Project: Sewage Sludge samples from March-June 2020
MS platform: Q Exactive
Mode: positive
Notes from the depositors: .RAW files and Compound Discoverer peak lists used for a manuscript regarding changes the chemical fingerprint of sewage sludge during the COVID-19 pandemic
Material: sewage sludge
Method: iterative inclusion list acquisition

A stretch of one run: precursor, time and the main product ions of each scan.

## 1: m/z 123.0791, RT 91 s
strong (>30%): 72.9379 90.9482 108.9585
medium (5-30%): 55.9353 99.9485 113.9638 117.9585
weak (<5%): 71.9301 82.0657 96.0559

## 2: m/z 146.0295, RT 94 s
strong (>30%): 118.9674 119.9753
medium (5-30%): 55.9353 59.9310 60.0452 60.9390 72.0815 77.9415 84.0814 95.9518 100.0248 104.9521 117.9593 118.0350 128.0192 134.9624 135.9693
weak (<5%): 112.1123

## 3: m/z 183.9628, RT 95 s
strong (>30%): 135.9995 154.0100 163.9944
medium (5-30%): 84.9602 134.9989 153.0091 162.9934
weak (<5%): 70.0658 84.0813 102.9704 105.0036 120.9810 145.9839 161.1136 173.9791 182.0050

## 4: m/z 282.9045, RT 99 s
strong (>30%): 190.9886 218.9833 250.9382 265.0521
medium (5-30%): 61.0423 82.8920 84.9604 133.9180 176.9388 232.9275 255.0670 256.0521 260.0098 271.0611

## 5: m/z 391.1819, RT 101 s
strong (>30%): 149.0231
medium (5-30%): 57.0707 71.0862 128.0706 167.0335 186.9119 191.1029 204.9226 254.8991 391.1820
weak (<5%): 88.8684 150.0358 150.0468 173.0923 304.8318 322.8851 353.2127

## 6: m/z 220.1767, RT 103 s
strong (>30%): 177.0608
medium (5-30%): 58.0659 82.9453 87.9775 133.0369 146.0687 159.0499 161.1284 203.0404
weak (<5%): 62.9825 91.9806 135.0255 161.0923 176.1164

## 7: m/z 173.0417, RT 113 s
strong (>30%): 70.0659 173.0418
medium (5-30%): 72.0815
weak (<5%): 55.0550 84.0814 98.9846 129.1019 130.0860 147.1126 149.9402

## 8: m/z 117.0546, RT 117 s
strong (>30%): 71.0692
medium (5-30%): 69.0343 70.0659 73.0291 99.0445
weak (<5%): 57.0344 72.0816 81.0342 100.0761

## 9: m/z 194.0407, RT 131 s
strong (>30%): 107.0733 135.0439 149.0594 188.9245 189.0355
medium (5-30%): 72.0817 98.8952 99.9569 167.9679

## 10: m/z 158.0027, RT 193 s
strong (>30%): 97.0080 125.0024
medium (5-30%): 106.9923
weak (<5%): 78.9978 109.1009 134.1079

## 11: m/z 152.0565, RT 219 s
strong (>30%): 152.0565
medium (5-30%): 107.9601
weak (<5%): 92.0140 135.0118 150.0499

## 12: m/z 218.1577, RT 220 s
strong (>30%): 72.0815 73.0848
medium (5-30%): 55.0551 218.1583
weak (<5%): 56.0585 118.0864 119.0896

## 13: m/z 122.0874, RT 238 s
strong (>30%): 122.0879
medium (5-30%): 105.0612 116.9663
weak (<5%): 53.0645 67.9998 70.0462 71.9411 94.0737

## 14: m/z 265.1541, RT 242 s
strong (>30%): 182.0809
medium (5-30%): 84.0819 149.0320 196.0963
weak (<5%): 76.0725 83.9845 100.8522

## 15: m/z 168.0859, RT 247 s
strong (>30%): 120.0808 122.0877
medium (5-30%): 121.0842
weak (<5%): 103.0547 133.0552 151.0648

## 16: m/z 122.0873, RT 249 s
strong (>30%): 122.0879
medium (5-30%): 105.0612 116.9662
weak (<5%): 95.0772

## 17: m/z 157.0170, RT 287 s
strong (>30%): 56.9657
medium (5-30%): 86.0970 144.9663
weak (<5%): 53.9400 70.0660 71.0693 74.9760 84.0813 88.9531 93.0707 111.0804 139.0752 151.9603

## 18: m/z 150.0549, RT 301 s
strong (>30%): 150.0547
medium (5-30%): 67.9357 104.0532 105.9634 116.9662 122.0598 126.9720 133.0311 139.9823 140.9513 144.9823
weak (<5%): 56.0503 129.1031 144.1867 146.9748

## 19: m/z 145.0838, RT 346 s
strong (>30%): 121.9664 122.0194 145.0845
medium (5-30%): 62.9300 117.9704

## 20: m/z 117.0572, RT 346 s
strong (>30%): 117.0576
medium (5-30%): 70.0658 71.0691 72.0452 97.0081 100.0762 100.1125

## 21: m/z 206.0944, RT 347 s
strong (>30%): 147.0633 189.0736
medium (5-30%): 119.0685 145.0840 146.0598 160.0950
weak (<5%): 118.0655 133.0841 171.0632 188.0703

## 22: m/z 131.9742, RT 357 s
strong (>30%): 86.0970 90.9038
medium (5-30%): 62.9298 72.9377 90.9481 121.9665 122.0196 126.9246
weak (<5%): 56.9656 96.9534 108.9139 113.9635 115.0231 126.0146 131.9739

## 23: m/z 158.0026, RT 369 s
strong (>30%): 125.0025
medium (5-30%): 97.0081 106.9920
weak (<5%): 58.0660 135.0185

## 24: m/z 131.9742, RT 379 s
strong (>30%): 86.0970 90.9038
medium (5-30%): 72.9378 108.9141 121.9658 122.0193 126.9242
weak (<5%): 90.9482 108.9584 131.9747

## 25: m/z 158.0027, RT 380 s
strong (>30%): 97.0080 125.0025
medium (5-30%): 106.9923
weak (<5%): 109.0757

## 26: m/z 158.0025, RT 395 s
strong (>30%): 97.0080 125.0025
medium (5-30%): 106.9922

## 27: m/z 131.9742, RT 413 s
strong (>30%): 86.0970 90.9037
medium (5-30%): 62.9299 72.0815 90.9481 108.9139 108.9585 113.9643 121.9668 122.0195 126.9243 131.9745
weak (<5%): 72.9375 99.0038

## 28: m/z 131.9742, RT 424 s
strong (>30%): 86.0970 90.9037
medium (5-30%): 90.9482 108.9142 113.9640 121.9663 126.9246 131.9741
weak (<5%): 53.9735 54.9324 58.9949 62.9300 72.0814 77.9026 108.9589

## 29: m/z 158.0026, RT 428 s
strong (>30%): 97.0080 125.0026
medium (5-30%): 106.9923
weak (<5%): 74.9547 78.1031 86.0111 132.8427

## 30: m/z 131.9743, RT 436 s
strong (>30%): 86.0970 90.9038
medium (5-30%): 62.9299 72.9380 88.0049 97.0101 98.0075 106.0151 108.9136 108.9589 113.9638 121.9664 122.0193 126.9243 126.9618 131.9746
weak (<5%): 90.9482 103.0100

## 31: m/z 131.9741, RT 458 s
strong (>30%): 86.0970 90.9037
medium (5-30%): 62.9298 97.0099 113.9639 121.9663 122.0193 126.9243
weak (<5%): 69.0707 72.9377 90.9479 95.9616 98.0073 108.9141 108.9584

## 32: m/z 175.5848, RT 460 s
strong (>30%): 152.5822
medium (5-30%): 55.7370 66.3019 72.8278 81.5204 98.0967 138.5668 153.0839 159.0757 170.2792

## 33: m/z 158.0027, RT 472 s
strong (>30%): 97.0079 125.0025
medium (5-30%): 106.9920
weak (<5%): 65.9160

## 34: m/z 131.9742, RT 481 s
strong (>30%): 86.0970 90.9036
medium (5-30%): 62.9298 108.9138 113.9641 121.9662 122.0193 126.9244
weak (<5%): 72.0814 72.9379 81.0598 90.9479

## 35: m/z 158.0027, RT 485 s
strong (>30%): 97.0080 125.0025
medium (5-30%): 106.9922

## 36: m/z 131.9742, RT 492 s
strong (>30%): 86.0970 90.9037
medium (5-30%): 108.9142 113.9638 121.9664 126.9245
weak (<5%): 62.9300 97.0099 121.9901 121.9993 122.0193

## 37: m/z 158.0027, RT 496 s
strong (>30%): 97.0079 125.0025
medium (5-30%): 106.9923
weak (<5%): 58.8939 68.9131 78.9976 92.0122

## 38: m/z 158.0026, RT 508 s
strong (>30%): 97.0079 125.0025
medium (5-30%): 69.0706 97.0653 106.9922
weak (<5%): 53.9619 101.0735

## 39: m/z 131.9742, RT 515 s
strong (>30%): 86.0970 90.9037
medium (5-30%): 62.9298 72.9379 90.9481 108.9145 113.9637 121.9662 122.0185 126.9244
weak (<5%): 54.9757 97.0090 99.0035 120.1273

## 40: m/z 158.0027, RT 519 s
strong (>30%): 125.0025
medium (5-30%): 97.0080 106.9922

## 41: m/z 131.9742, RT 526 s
strong (>30%): 86.0970 90.9037
medium (5-30%): 62.9298 90.9481 92.0119 99.0037 108.9142 108.9585 121.9665 122.0197 125.9605 126.9246 131.9747
weak (<5%): 68.9340 113.9640

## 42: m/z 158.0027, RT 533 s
strong (>30%): 125.0025
medium (5-30%): 97.0080 106.9922
weak (<5%): 78.9976

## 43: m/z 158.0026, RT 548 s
strong (>30%): 97.0080 125.0025
medium (5-30%): 106.9924
weak (<5%): 73.9047 92.0107 111.1060

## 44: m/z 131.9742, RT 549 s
strong (>30%): 86.0970 90.9037
medium (5-30%): 62.9298 72.0816 72.9378 90.9486 99.0037 108.9139 113.9643 121.9664 122.0194 126.9243
weak (<5%): 69.0707 92.0122 131.9747

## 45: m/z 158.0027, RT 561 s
strong (>30%): 125.0025
medium (5-30%): 97.0080 106.9922
weak (<5%): 51.0631 54.0482 78.9978 83.9617 151.0886

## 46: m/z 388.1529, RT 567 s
strong (>30%): 148.0505 176.0816 388.1518
medium (5-30%): 66.0676 121.9479 125.0958 148.0861 274.0426 277.1897 284.1049 352.1301

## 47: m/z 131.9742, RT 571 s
strong (>30%): 86.0970 90.9038
medium (5-30%): 62.9298 72.9378 90.9483 97.0097 98.0078 99.0038 107.0131 108.9139 121.9663 122.0197 125.9601 126.9239 131.9738
weak (<5%): 56.8930 71.1044

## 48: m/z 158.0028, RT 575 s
strong (>30%): 125.0025
medium (5-30%): 97.0079 106.9924
weak (<5%): 90.9807 108.8956

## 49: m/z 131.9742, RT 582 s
strong (>30%): 86.0970
medium (5-30%): 72.9379 90.9037 108.9142 121.9665 122.0195 126.9242
weak (<5%): 62.9299 72.0818 90.9480 92.0119 97.0098 131.9746

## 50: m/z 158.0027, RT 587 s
strong (>30%): 97.0079 125.0026
medium (5-30%): 106.9922
weak (<5%): 79.9756 92.0102 102.1173

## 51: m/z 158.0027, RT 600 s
strong (>30%): 97.0080 125.0025
medium (5-30%): 106.9921
weak (<5%): 98.0604 150.8375 150.8489

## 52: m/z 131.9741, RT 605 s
strong (>30%): 86.0970 90.9037
medium (5-30%): 62.9299 72.0816 97.0096 98.0077 99.0035 107.0131 108.9137 121.9657 122.0196 126.9245
weak (<5%): 62.9659 68.0196 107.8708

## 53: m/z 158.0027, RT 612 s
strong (>30%): 97.0080 125.0026
medium (5-30%): 106.9921
weak (<5%): 59.0915 62.0050 128.1174 136.0148

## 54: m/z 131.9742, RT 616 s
strong (>30%): 86.0970 90.9036
medium (5-30%): 62.9297 88.0048 90.9483 97.0100 98.0076 99.0036 108.9138 113.9641 121.9661 122.0196 126.9244 131.9744
weak (<5%): 72.0815 73.9686 89.0022 106.0159

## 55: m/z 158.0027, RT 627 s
strong (>30%): 97.0078 125.0025
medium (5-30%): 106.9923
weak (<5%): 55.4422 79.5906 104.2953 104.6026

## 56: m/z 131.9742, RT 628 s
strong (>30%): 86.0970 90.9037
medium (5-30%): 62.9298 72.9381 97.0096 99.0037 108.9143 113.9639 121.9662 122.0193 126.9244
weak (<5%): 98.0080 131.9745

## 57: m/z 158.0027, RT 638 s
strong (>30%): 125.0025
medium (5-30%): 97.0081 106.9923
weak (<5%): 49.9994 57.9575 100.0226 107.9865 145.0938

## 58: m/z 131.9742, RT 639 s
strong (>30%): 86.0969 90.9036
medium (5-30%): 62.9299 72.9378 90.9481 97.0097 99.0038 108.9139 113.9640 121.9663 122.0192 126.9248 131.9740
weak (<5%): 66.9461 108.9580

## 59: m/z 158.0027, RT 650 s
strong (>30%): 97.0081 125.0025
medium (5-30%): 106.9922
weak (<5%): 53.9042 69.9535 127.0875

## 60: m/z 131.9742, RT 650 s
strong (>30%): 86.0970 90.9037
medium (5-30%): 62.9300 66.8857 72.9378 90.9483 97.0096 99.0037 108.9141 121.9664 122.0192 126.9249

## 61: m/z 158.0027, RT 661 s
strong (>30%): 125.0026
medium (5-30%): 97.0079 106.9923
weak (<5%): 92.0106

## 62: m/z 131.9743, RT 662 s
strong (>30%): 86.0971 90.9038
medium (5-30%): 62.9298 72.9379 88.0048 89.1052 97.0098 108.9140 108.9586 121.9664 122.0196 126.9245
weak (<5%): 60.0080

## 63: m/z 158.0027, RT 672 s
strong (>30%): 125.0026
medium (5-30%): 97.0080 106.9924
weak (<5%): 93.9421

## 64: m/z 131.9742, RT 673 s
strong (>30%): 86.0970 90.9037
medium (5-30%): 62.9298 97.0098 99.0041 108.9138 121.9663 122.0195 126.9240
weak (<5%): 72.9379 75.9402 112.0783 119.0619

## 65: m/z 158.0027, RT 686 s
strong (>30%): 97.0080 125.0025
medium (5-30%): 92.0120 106.9925
weak (<5%): 78.9980

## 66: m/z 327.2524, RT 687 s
strong (>30%): 57.0708 327.2524
medium (5-30%): 53.0455 67.0550 78.0942 127.1118 292.8197

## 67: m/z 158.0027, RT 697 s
strong (>30%): 97.0082 125.0027
medium (5-30%): 106.9923
weak (<5%): 69.9549 78.9978 92.0126

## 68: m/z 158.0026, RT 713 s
strong (>30%): 97.0080 125.0025
medium (5-30%): 106.9922
weak (<5%): 56.9620 74.9266 96.8634 113.0608 117.9069 122.8949 143.0124

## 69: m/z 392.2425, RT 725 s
strong (>30%): 149.0231 150.0265
medium (5-30%): 57.0708 71.0864 75.9210 150.9689 167.0340 168.0375 268.0132 347.1859 348.9067 382.3275

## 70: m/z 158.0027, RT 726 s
strong (>30%): 97.0079 125.0025
medium (5-30%): 106.9923
weak (<5%): 59.0680 107.1407

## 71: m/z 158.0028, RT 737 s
strong (>30%): 97.0079 125.0025
medium (5-30%): 106.9923
weak (<5%): 59.0140 77.9956 87.0919 144.0181

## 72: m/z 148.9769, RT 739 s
strong (>30%): 121.0286
medium (5-30%): 65.0394 67.9991 121.0370 121.0398 131.0331

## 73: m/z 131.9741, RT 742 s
strong (>30%): 86.0970 90.9037
medium (5-30%): 62.9298 72.9376 81.0594 97.0092 99.0033 108.9142 108.9590 121.9661 122.0193 126.9242
weak (<5%): 70.9199 72.0815

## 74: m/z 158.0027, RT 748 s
strong (>30%): 97.0079 125.0026
medium (5-30%): 106.9921
weak (<5%): 76.9675 78.9979 89.9880 113.1311 124.8711
